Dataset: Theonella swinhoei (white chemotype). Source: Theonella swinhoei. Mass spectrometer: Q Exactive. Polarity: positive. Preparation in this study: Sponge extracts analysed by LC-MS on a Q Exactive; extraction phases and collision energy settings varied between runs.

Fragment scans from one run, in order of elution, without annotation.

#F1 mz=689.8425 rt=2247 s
151.016 / 5
157.122 / 46
158.126 / 7
159.138 / 9
169.026 / 8
175.133 / 100
176.136 / 10
233.175 / 41
234.177 / 3
251.184 / 3
291.216 / 7
299.062 / 17
309.226 / 4
367.267 / 4

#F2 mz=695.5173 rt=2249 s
151.015 / 3
157.122 / 41
159.138 / 7
169.026 / 3
173.117 / 4
175.133 / 100
176.136 / 13
199.169 / 7
215.164 / 4
233.175 / 45
234.178 / 8
251.185 / 7
283.263 / 80
291.215 / 15
299.062 / 18
309.225 / 8
349.256 / 3
367.267 / 7
389.249 / 9
447.291 / 10
500.468 / 4
505.333 / 8
525.180 / 4
563.374 / 8
581.241 / 10
621.419 / 12
676.570 / 7
677.582 / 3
679.460 / 4

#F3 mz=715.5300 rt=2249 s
151.015 / 4
157.122 / 8
175.133 / 19
227.200 / 16
233.174 / 10
283.263 / 100
284.266 / 24
299.061 / 7

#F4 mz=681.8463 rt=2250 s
142.051 / 5
149.023 / 15
151.015 / 23
157.122 / 44
159.138 / 9
169.026 / 21
171.138 / 10
175.133 / 100
176.136 / 4
177.112 / 9
195.041 / 11
213.052 / 5
213.185 / 5
227.200 / 5
233.174 / 40
234.178 / 3
251.185 / 5
256.263 / 4
257.076 / 4
285.010 / 5
291.216 / 10
299.062 / 40
300.062 / 14
301.060 / 11
301.104 / 5
305.103 / 3
307.262 / 10
309.226 / 5
309.278 / 4
355.069 / 4
359.026 / 11
428.390 / 4
447.290 / 4
495.266 / 10
563.376 / 5
621.415 / 4

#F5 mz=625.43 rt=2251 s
133.086 / 50
142.051 / 12
143.107 / 6
151.015 / 26
157.122 / 13
164.064 / 10
169.026 / 36
171.138 / 87
172.141 / 12
175.133 / 26
177.112 / 14
195.042 / 13
199.169 / 100
200.173 / 16
213.052 / 16
227.200 / 16
233.174 / 11
257.079 / 15
283.263 / 13
299.061 / 26
300.063 / 7
301.060 / 5
301.105 / 11
307.263 / 6
345.130 / 7
389.157 / 8
433.182 / 5

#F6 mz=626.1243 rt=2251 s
133.086 / 44
142.051 / 10
143.107 / 7
149.023 / 4
151.015 / 28
151.056 / 3
157.122 / 14
159.138 / 3
164.064 / 6
169.026 / 32
171.138 / 76
172.141 / 12
175.133 / 27
177.112 / 14
195.042 / 9
199.169 / 87
200.172 / 15
213.052 / 12
227.200 / 100
233.175 / 10
255.232 / 6
257.078 / 13
283.263 / 17
284.266 / 3
285.008 / 5
299.061 / 28
300.063 / 8
301.061 / 5
301.104 / 10
307.263 / 5
345.131 / 7
355.069 / 3
389.156 / 4
621.418 / 4

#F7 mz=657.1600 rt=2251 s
149.023 / 13
157.122 / 42
159.138 / 9
175.133 / 100
176.136 / 13
177.112 / 7
227.200 / 66
228.204 / 12
233.174 / 47
251.185 / 7
255.233 / 7
259.169 / 7
267.122 / 22
281.050 / 7
283.263 / 55
284.266 / 54
285.009 / 9
285.270 / 15
291.216 / 9
299.061 / 84
300.061 / 24
301.059 / 15
307.263 / 14
323.185 / 20
355.070 / 9
367.268 / 9
415.174 / 8
447.292 / 9
505.332 / 8
525.181 / 13
526.183 / 16
563.379 / 8
581.242 / 20
582.246 / 35
583.247 / 9
621.417 / 8

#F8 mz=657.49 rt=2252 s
149.023 / 11
157.122 / 40
159.138 / 11
173.117 / 8
175.133 / 100
176.136 / 9
177.112 / 9
227.200 / 77
228.204 / 12
233.175 / 47
251.185 / 7
255.231 / 7
259.169 / 7
267.122 / 21
281.049 / 8
283.263 / 24
284.266 / 25
285.008 / 12
285.270 / 14
291.217 / 8
299.061 / 93
300.062 / 26
301.059 / 14
307.263 / 16
309.227 / 8
323.185 / 21
355.069 / 7
367.269 / 7
415.174 / 9
447.293 / 10
505.335 / 8
526.183 / 18
563.376 / 7
582.246 / 32
583.247 / 8
621.420 / 9

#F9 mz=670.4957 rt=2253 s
171.138 / 20
172.141 / 3
175.133 / 5
199.169 / 24
200.173 / 4
227.200 / 6
283.263 / 100
284.266 / 22

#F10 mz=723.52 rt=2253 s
157.122 / 8
175.133 / 22
233.175 / 10
299.061 / 17
300.062 / 5
301.059 / 3
307.263 / 4
309.278 / 100
310.282 / 23
389.250 / 4
447.293 / 6
505.335 / 6
563.376 / 7
621.419 / 7
679.460 / 7
704.602 / 4

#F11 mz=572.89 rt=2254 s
120.038 / 14
123.117 / 4
125.000 / 100
133.086 / 94
134.090 / 7
142.051 / 11
149.023 / 17
151.015 / 41
151.056 / 3
157.122 / 17
164.064 / 3
169.026 / 78
175.133 / 30
176.136 / 3
177.112 / 21
179.064 / 8
195.042 / 14
213.052 / 33
227.200 / 23
228.204 / 7
231.063 / 6
233.174 / 13
255.232 / 10
256.263 / 10
257.078 / 27
283.263 / 3
299.062 / 41
300.061 / 10
301.060 / 3
301.104 / 21
307.263 / 10
345.131 / 10
389.155 / 9
468.383 / 9
553.435 / 8
554.440 / 7

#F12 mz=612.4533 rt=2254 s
133.065 / 14
133.086 / 33
135.117 / 7
149.023 / 35
157.122 / 29
159.138 / 5
175.133 / 62
176.989 / 5
177.112 / 8
225.093 / 5
227.200 / 100
228.204 / 12
233.174 / 21
239.094 / 11
247.241 / 6
255.232 / 12
256.263 / 6
257.247 / 5
281.050 / 6
283.262 / 12
284.265 / 7
285.009 / 31
286.010 / 9
299.061 / 68
300.063 / 19
301.059 / 13
307.263 / 10
311.166 / 7
344.975 / 5
355.069 / 27
356.069 / 13
357.068 / 6
357.203 / 7
359.029 / 5
362.140 / 5
369.352 / 6

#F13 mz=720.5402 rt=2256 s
157.122 / 37
159.138 / 9
173.118 / 6
175.133 / 100
176.136 / 9
215.164 / 5
227.200 / 5
233.174 / 50
234.178 / 8
251.185 / 7
281.051 / 4
285.008 / 5
291.215 / 13
299.061 / 43
300.062 / 13
301.059 / 7
307.263 / 10
309.227 / 6
309.278 / 17
349.258 / 5
355.068 / 6
362.139 / 5
367.269 / 8
389.250 / 11
425.311 / 7
447.293 / 15
505.334 / 15
563.376 / 15
564.380 / 5
572.526 / 4
621.418 / 18
622.424 / 5
660.576 / 4
679.460 / 17
680.463 / 6
704.604 / 13

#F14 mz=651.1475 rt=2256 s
151.015 / 7
157.122 / 9
169.026 / 7
171.138 / 29
175.133 / 20
177.112 / 4
199.169 / 34
200.172 / 4
227.201 / 4
233.175 / 9
283.263 / 100
299.062 / 15
300.062 / 4
307.263 / 5
632.544 / 4

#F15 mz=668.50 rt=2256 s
151.015 / 4
169.026 / 3
171.138 / 24
175.133 / 4
199.169 / 27
200.172 / 3
283.263 / 100
299.061 / 4

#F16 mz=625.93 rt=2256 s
133.086 / 32
142.050 / 7
143.107 / 4
151.015 / 16
157.122 / 11
164.064 / 5
169.026 / 21
171.138 / 59
172.141 / 9
175.133 / 22
177.112 / 8
195.042 / 5
199.169 / 69
200.172 / 12
213.052 / 9
227.200 / 32
233.174 / 8
255.231 / 3
257.078 / 8
283.263 / 100
284.266 / 19
285.008 / 4
299.061 / 23
300.063 / 7
301.060 / 4
301.103 / 5
307.262 / 4
345.130 / 4
355.069 / 3

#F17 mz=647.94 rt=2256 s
134.090 / 5
135.117 / 10
142.051 / 24
147.102 / 5
149.023 / 18
149.132 / 4
151.015 / 79
151.056 / 5
157.122 / 27
164.063 / 21
169.026 / 87
175.133 / 41
177.112 / 38
186.077 / 11
195.042 / 40
213.052 / 40
221.138 / 4
227.200 / 5
233.174 / 13
239.068 / 10
256.263 / 10
257.078 / 34
281.051 / 5
283.030 / 10
285.009 / 11
299.061 / 100
300.062 / 27
301.059 / 16
301.103 / 28
307.263 / 24
311.294 / 10
345.132 / 16
355.069 / 11
389.155 / 10
433.183 / 4
632.545 / 10

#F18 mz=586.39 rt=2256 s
123.117 / 4
125.000 / 36
133.086 / 30
135.117 / 3
142.050 / 4
147.102 / 3
149.133 / 3
151.015 / 18
157.122 / 11
169.026 / 26
175.133 / 23
177.112 / 7
195.042 / 7
213.052 / 7
227.200 / 100
228.204 / 20
233.174 / 8
256.263 / 11
257.078 / 7
264.065 / 3
299.061 / 22
300.060 / 5
301.059 / 4
301.105 / 3
304.260 / 4
307.262 / 6
313.273 / 5
345.131 / 3
362.140 / 3
586.387 / 5

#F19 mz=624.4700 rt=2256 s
133.086 / 41
135.117 / 4
142.051 / 9
143.107 / 7
151.015 / 21
157.122 / 10
164.064 / 6
169.026 / 25
171.138 / 84
172.141 / 11
175.133 / 20
177.112 / 13
195.042 / 8
199.169 / 100
200.173 / 14
213.052 / 12
227.200 / 14
233.174 / 7
255.231 / 3
257.078 / 10
283.263 / 98
285.008 / 3
299.061 / 23
300.062 / 6
301.060 / 4
301.104 / 9
307.263 / 3
345.131 / 5

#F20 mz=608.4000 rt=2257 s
133.086 / 40
135.117 / 11
149.023 / 5
149.132 / 8
151.015 / 19
157.122 / 11
163.147 / 7
169.026 / 26
171.138 / 43
174.992 / 11
175.133 / 15
177.112 / 8
195.042 / 7
199.169 / 48
200.172 / 8
213.052 / 9
219.211 / 10
227.200 / 7
233.173 / 6
237.221 / 5
239.095 / 6
257.078 / 7
257.249 / 6
283.263 / 100
284.266 / 15
285.009 / 11
299.061 / 35
300.063 / 9
301.058 / 5
307.263 / 8
355.069 / 13
505.413 / 13
506.419 / 5
564.489 / 13
588.522 / 11
606.528 / 14

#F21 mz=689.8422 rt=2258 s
149.023 / 3
151.015 / 17
157.122 / 47
159.138 / 10
169.026 / 15
175.133 / 100
176.136 / 8
177.112 / 4
186.076 / 4
195.042 / 4
213.052 / 4
233.174 / 43
234.178 / 4
251.185 / 5
257.078 / 5
285.009 / 4
291.216 / 10
299.061 / 29
300.061 / 5
301.060 / 3
301.105 / 4
307.263 / 3
367.269 / 5

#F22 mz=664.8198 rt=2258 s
149.024 / 8
149.133 / 3
157.122 / 52
158.126 / 4
159.138 / 10
173.118 / 5
175.133 / 100
176.136 / 10
177.112 / 5
184.073 / 6
227.201 / 14
233.174 / 39
234.177 / 5
239.106 / 4
281.050 / 4
283.029 / 4
285.009 / 15
286.010 / 3
291.217 / 10
299.061 / 76
300.061 / 21
301.059 / 14
307.262 / 16
308.266 / 4
309.228 / 6
309.277 / 3
311.293 / 11
355.070 / 12
359.028 / 13
367.269 / 6
389.250 / 6
447.293 / 6
495.264 / 3
505.333 / 13
563.376 / 5
621.416 / 5

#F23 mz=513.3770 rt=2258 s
142.051 / 15
151.015 / 25
157.122 / 30
159.138 / 8
164.064 / 8
169.026 / 100
173.070 / 8
175.133 / 77
176.136 / 10
177.112 / 40
184.074 / 8
185.190 / 10
195.042 / 12
197.081 / 4
213.052 / 60
221.138 / 8
229.216 / 14
231.062 / 7
233.174 / 24
256.263 / 44
257.078 / 80
257.266 / 11
273.242 / 7
275.088 / 10
301.104 / 55
319.114 / 12
345.130 / 41
347.147 / 9
363.142 / 10
389.157 / 27
390.158 / 4
407.169 / 8
415.245 / 7
433.181 / 18
459.271 / 16
477.209 / 12

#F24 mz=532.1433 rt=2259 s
149.132 / 12
151.015 / 11
153.127 / 6
157.122 / 36
163.148 / 7
169.026 / 15
173.072 / 7
174.072 / 7
175.133 / 100
176.136 / 10
177.088 / 10
177.112 / 11
184.073 / 7
202.093 / 7
203.093 / 6
219.211 / 17
227.201 / 13
232.113 / 4
233.174 / 36
234.178 / 8
237.221 / 10
239.095 / 7
251.185 / 7
253.140 / 7
256.264 / 8
264.064 / 9
270.108 / 7
291.216 / 8
299.061 / 19
304.096 / 10
309.229 / 4
362.139 / 14
502.425 / 11
515.244 / 21
516.247 / 4
530.408 / 19

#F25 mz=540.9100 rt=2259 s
115.076 / 24
117.091 / 38
120.038 / 5
125.000 / 32
133.086 / 35
135.117 / 3
151.015 / 14
157.122 / 9
169.026 / 24
175.133 / 22
177.112 / 7
195.041 / 5
213.052 / 7
227.200 / 100
228.204 / 17
233.175 / 10
256.263 / 19
257.078 / 8
257.267 / 14
299.062 / 11
300.062 / 3
301.060 / 3
301.103 / 5
304.096 / 5
340.320 / 4
362.139 / 5
411.140 / 4
455.163 / 4
499.192 / 3

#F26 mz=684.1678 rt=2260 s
149.024 / 4
151.015 / 7
157.122 / 57
159.138 / 7
169.026 / 7
173.117 / 3
175.133 / 100
176.137 / 6
227.200 / 15
231.114 / 4
233.174 / 43
234.179 / 4
251.185 / 6
279.267 / 3
283.262 / 4
285.009 / 5
291.216 / 3
299.061 / 45
300.062 / 6
309.227 / 5
310.116 / 3
355.069 / 7
359.029 / 12
447.290 / 4
505.333 / 6
563.377 / 5
621.415 / 5
679.453 / 6
680.467 / 4

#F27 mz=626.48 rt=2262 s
133.086 / 9
151.015 / 4
169.026 / 5
171.138 / 11
175.133 / 3
199.169 / 12
227.200 / 13
283.263 / 100
284.266 / 21
299.061 / 3

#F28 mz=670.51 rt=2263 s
151.015 / 3
157.122 / 4
171.138 / 3
175.133 / 9
227.200 / 12
233.175 / 4
283.263 / 100
284.266 / 21
299.060 / 4

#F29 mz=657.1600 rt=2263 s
157.122 / 40
159.138 / 10
175.133 / 86
176.136 / 8
177.112 / 9
227.200 / 81
228.204 / 12
233.175 / 36
255.231 / 8
259.169 / 11
267.122 / 25
281.051 / 8
283.263 / 38
284.267 / 38
285.010 / 13
285.269 / 10
299.061 / 100
300.062 / 23
301.060 / 15
307.264 / 14
323.185 / 19
355.069 / 10
356.315 / 7
415.173 / 7
425.310 / 7
429.231 / 8
447.292 / 11
471.235 / 7
505.338 / 8
525.182 / 15
526.184 / 15
563.376 / 10
581.242 / 13
582.246 / 33
583.251 / 10
621.418 / 8

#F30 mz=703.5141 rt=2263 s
150.876 / 4
157.122 / 41
169.026 / 42
175.133 / 100
177.112 / 7
227.202 / 6
233.174 / 31
249.756 / 6
251.187 / 6
257.078 / 6
259.810 / 7
279.856 / 5
299.061 / 33
300.061 / 7
406.966 / 7
447.294 / 8
563.377 / 8
621.417 / 11
622.419 / 8
701.474 / 9

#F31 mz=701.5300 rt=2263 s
157.122 / 46
158.126 / 3
159.138 / 16
173.117 / 5
175.133 / 100
176.136 / 11
227.200 / 16
231.158 / 4
233.175 / 49
234.177 / 5
251.185 / 7
283.262 / 4
291.216 / 6
299.061 / 26
300.062 / 5
309.226 / 4
363.329 / 3
367.268 / 4
389.250 / 6
447.290 / 7
505.333 / 11
563.377 / 14
621.418 / 11
679.455 / 16

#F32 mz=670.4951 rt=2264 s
151.015 / 4
157.122 / 3
169.026 / 4
175.133 / 9
227.200 / 13
233.175 / 4
283.263 / 100
284.266 / 22
299.061 / 5

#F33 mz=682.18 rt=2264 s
151.016 / 3
155.106 / 4
157.122 / 76
159.138 / 8
169.026 / 6
171.138 / 5
175.133 / 100
176.137 / 6
177.112 / 4
213.185 / 4
227.200 / 38
228.204 / 5
231.157 / 4
233.174 / 52
234.178 / 6
251.184 / 5
281.052 / 4
283.262 / 7
285.009 / 4
291.216 / 15
299.061 / 58
300.062 / 13
307.263 / 6
309.226 / 8
309.278 / 68
310.283 / 40
311.288 / 6
323.255 / 4
359.029 / 7
367.270 / 4
373.405 / 4
407.904 / 3
505.337 / 5
563.382 / 6
621.414 / 8
679.451 / 6

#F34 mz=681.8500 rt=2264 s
151.015 / 4
157.122 / 34
159.138 / 4
169.026 / 5
171.138 / 4
175.133 / 53
177.112 / 5
227.200 / 24
233.175 / 19
251.184 / 4
281.050 / 4
285.009 / 8
299.062 / 36
300.061 / 7
301.059 / 5
307.262 / 6
309.278 / 100
310.282 / 31
311.288 / 7
355.072 / 6
359.027 / 6
367.268 / 3
389.250 / 4
447.292 / 5
495.264 / 5
505.334 / 5
563.375 / 4
621.417 / 6
679.461 / 10

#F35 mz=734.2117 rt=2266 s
157.122 / 40
159.138 / 10
169.025 / 5
173.117 / 6
175.133 / 100
176.136 / 10
177.112 / 8
227.200 / 8
233.175 / 46
234.179 / 5
251.184 / 5
256.263 / 10
264.066 / 4
281.050 / 5
283.029 / 5
285.009 / 16
291.217 / 11
299.061 / 77
300.062 / 23
301.059 / 12
307.263 / 16
309.226 / 6
311.294 / 6
323.258 / 4
355.069 / 17
356.069 / 5
359.028 / 5
367.269 / 7
425.311 / 6
447.292 / 5
455.400 / 18
505.335 / 6
563.376 / 6
621.419 / 5
679.456 / 8
718.581 / 6

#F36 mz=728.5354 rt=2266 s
157.122 / 45
159.138 / 9
173.071 / 7
173.117 / 5
174.072 / 8
175.133 / 89
176.136 / 9
177.112 / 10
202.092 / 7
203.092 / 7
227.201 / 21
231.114 / 8
232.113 / 6
233.175 / 38
255.232 / 11
256.263 / 9
264.065 / 11
281.050 / 6
283.027 / 5
283.262 / 13
285.009 / 21
291.217 / 8
299.062 / 100
300.062 / 28
301.059 / 19
304.098 / 7
305.105 / 5
307.263 / 20
321.134 / 5
355.070 / 19
356.071 / 7
359.028 / 9
362.140 / 15
363.171 / 6
420.181 / 5
594.320 / 6

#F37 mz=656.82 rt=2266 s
157.122 / 43
159.138 / 13
175.133 / 96
176.136 / 12
177.113 / 11
227.200 / 84
228.204 / 10
233.175 / 52
255.232 / 7
259.169 / 12
267.122 / 26
283.263 / 65
284.266 / 70
285.009 / 13
285.269 / 10
291.215 / 13
299.062 / 100
300.062 / 26
301.060 / 14
307.263 / 19
323.185 / 21
337.022 / 9
355.069 / 13
356.316 / 16
367.268 / 8
393.085 / 13
415.174 / 9
429.233 / 32
430.232 / 10
447.291 / 9
469.116 / 8
525.180 / 43
526.184 / 19
581.243 / 69
582.246 / 46
583.247 / 8

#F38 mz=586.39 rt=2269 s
123.117 / 4
125.000 / 43
133.086 / 39
135.117 / 4
142.051 / 7
149.133 / 3
151.015 / 23
157.122 / 12
169.026 / 28
175.133 / 22
177.112 / 6
195.042 / 9
213.052 / 9
227.200 / 100
228.204 / 20
233.175 / 6
256.263 / 36
257.078 / 8
257.267 / 6
259.242 / 6
264.064 / 3
282.278 / 6
285.009 / 4
299.061 / 23
300.061 / 7
301.059 / 4
301.104 / 4
304.260 / 16
305.262 / 4
307.262 / 5
313.273 / 7
362.139 / 4
499.194 / 4
586.396 / 7

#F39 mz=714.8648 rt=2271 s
157.122 / 22
159.138 / 7
173.117 / 4
175.133 / 64
176.136 / 7
227.201 / 9
233.175 / 34
234.177 / 4
251.185 / 5
283.263 / 100
284.266 / 23
291.215 / 6
299.061 / 9
309.227 / 5
367.268 / 4
425.311 / 4
447.291 / 5
505.334 / 6
563.375 / 6
621.416 / 7
679.461 / 6

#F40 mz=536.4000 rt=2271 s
115.076 / 10
117.091 / 20
120.038 / 5
121.101 / 3
125.000 / 19
133.086 / 27
135.117 / 5
142.051 / 4
149.132 / 3
151.015 / 7
157.122 / 4
169.026 / 19
171.138 / 10
175.133 / 11
177.112 / 7
184.073 / 11
195.042 / 4
199.169 / 10
213.052 / 7
233.174 / 4
247.242 / 4
256.263 / 100
257.078 / 9
257.267 / 13
282.279 / 6
285.008 / 5
299.061 / 15
300.061 / 5
301.104 / 7
345.131 / 4
355.068 / 3
389.157 / 4
